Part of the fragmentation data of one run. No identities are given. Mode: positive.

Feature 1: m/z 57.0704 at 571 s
53.0388 1%; 57.0703 100%

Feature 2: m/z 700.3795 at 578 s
300.1556 2%; 384.2345 2%; 514.3008 3%; 577.7127 3%; 617.7000 4%; 676.7774 1%; 677.6180 2%; 682.3357 2%; 686.5584 1%; 689.9902 3%; 692.6055 3%; 694.8993 4%; 695.8032 4%; 696.8940 4%; 697.7310 4%; 697.8111 6%; 698.0078 5%; 698.0944 5%; 698.1519 10%; 698.4518 7%; 698.7943 1%; 700.3793 100%

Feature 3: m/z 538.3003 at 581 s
93.0728 3%; 98.9968 1%; 360.4064 1%; 442.7428 2%; 477.7921 1%; 501.8636 2%; 515.4227 4%; 519.6157 4%; 520.3016 1%; 534.7657 13%; 534.8495 1%; 534.8835 1%; 535.2143 3%; 535.3513 5%; 535.5250 12%; 535.6193 1%; 536.0667 1%; 536.2890 13%; 536.4207 1%; 536.4449 1%; 536.5657 1%; 538.3005 100%

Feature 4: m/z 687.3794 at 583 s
374.2144 4%; 600.6909 2%; 620.2844 3%; 621.9066 2%; 654.2283 3%; 666.6603 3%; 668.9910 2%; 672.8187 4%; 676.4289 4%; 679.9197 4%; 680.2832 3%; 680.7566 4%; 681.5984 3%; 682.0974 1%; 682.1824 4%; 683.8658 4%; 683.9087 4%; 684.0922 2%; 685.0240 4%; 685.1118 2%; 685.6431 4%; 687.3798 100%

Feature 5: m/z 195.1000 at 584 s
84.9579 100%; 85.0073 3%; 86.9538 11%; 116.9322 7%; 118.9467 19%; 132.9496 2%; 133.0037 24%; 148.9605 11%; 149.1003 6%; 156.9540 26%; 177.0302 14%; 177.1466 6%; 195.1014 22%

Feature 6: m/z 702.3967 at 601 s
392.8322 7%; 629.7780 8%; 646.5917 9%; 686.5797 10%; 688.4460 9%; 689.9481 11%; 693.4454 10%; 696.2448 19%; 696.8391 7%; 697.2017 9%; 697.7662 10%; 699.1821 14%; 699.4077 8%; 699.5835 10%; 699.6840 11%; 699.8348 10%; 699.9769 10%; 700.0535 11%; 700.3014 9%; 700.3793 10%; 700.7198 10%; 702.3965 100%

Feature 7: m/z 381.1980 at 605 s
272.1809 1%; 353.2180 1%; 364.9330 2%; 373.2192 5%; 381.1978 100%

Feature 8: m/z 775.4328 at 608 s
67.0549 7%; 79.0542 16%; 81.0344 7%; 97.0652 14%; 117.0695 11%; 131.0854 10%; 143.0697 8%; 149.0967 9%; 153.0921 9%; 181.1042 7%; 193.1170 8%; 195.1048 7%; 203.1055 6%; 221.1156 7%; 253.1549 7%; 263.1681 7%; 357.2056 6%; 399.2484 6%; 404.2466 8%; 448.2551 6%; 743.4129 13%; 775.4307 100%

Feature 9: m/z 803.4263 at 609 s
607.5239 4%; 667.2009 5%; 692.0595 5%; 719.7117 5%; 720.3138 3%; 732.4872 4%; 734.6584 4%; 741.9835 5%; 760.0623 4%; 767.4534 4%; 778.6049 5%; 789.8828 5%; 793.1512 5%; 798.8004 5%; 799.2977 4%; 800.1719 5%; 800.7387 3%; 801.2508 5%; 801.4923 10%; 801.6506 7%; 801.9106 5%; 803.4261 100%

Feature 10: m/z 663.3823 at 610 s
205.1076 6%; 577.5491 4%; 601.7421 4%; 623.9810 4%; 632.8994 4%; 644.8937 4%; 650.3287 4%; 655.9488 4%; 658.0726 5%; 658.4716 5%; 658.9718 4%; 659.4421 4%; 659.6952 7%; 660.8279 4%; 661.1638 10%; 661.2286 8%; 661.3781 5%; 661.5367 4%; 661.6150 5%; 661.7252 5%; 661.8024 12%; 663.3797 100%

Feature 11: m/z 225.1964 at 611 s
68.9812 36%; 69.0052 3%; 70.9795 21%; 72.9863 12%; 93.0687 62%; 105.0350 25%; 113.0690 18%; 126.0882 39%; 132.9053 16%; 134.9559 31%; 155.1157 38%; 164.9412 20%; 178.9367 19%; 188.9271 9%; 188.9671 11%; 192.9420 10%; 193.0874 36%; 206.9766 21%; 225.1965 100%

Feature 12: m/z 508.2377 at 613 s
123.0805 2%; 136.1210 2%; 137.0930 7%; 175.1133 10%; 219.1334 1%; 220.1769 1%; 257.1206 3%; 263.1721 5%; 334.7029 5%; 357.0948 2%; 382.2799 5%; 385.2308 4%; 395.1921 2%; 399.1646 4%; 412.0491 1%; 417.3158 5%; 436.2168 4%; 439.5386 2%; 458.1507 3%; 465.2245 3%; 490.2647 3%; 508.2376 100%

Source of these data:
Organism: Mus musculus
Acquired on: 6545 Q-TOF LC/MS
Sample: latitude and longitude as deposited: 40.00 N, 83.02 W; health: healthy; extract: chloroform-methanol-water (1:3:1); material: bronchoalveolar lavage fluid; treatment: untreated control
Data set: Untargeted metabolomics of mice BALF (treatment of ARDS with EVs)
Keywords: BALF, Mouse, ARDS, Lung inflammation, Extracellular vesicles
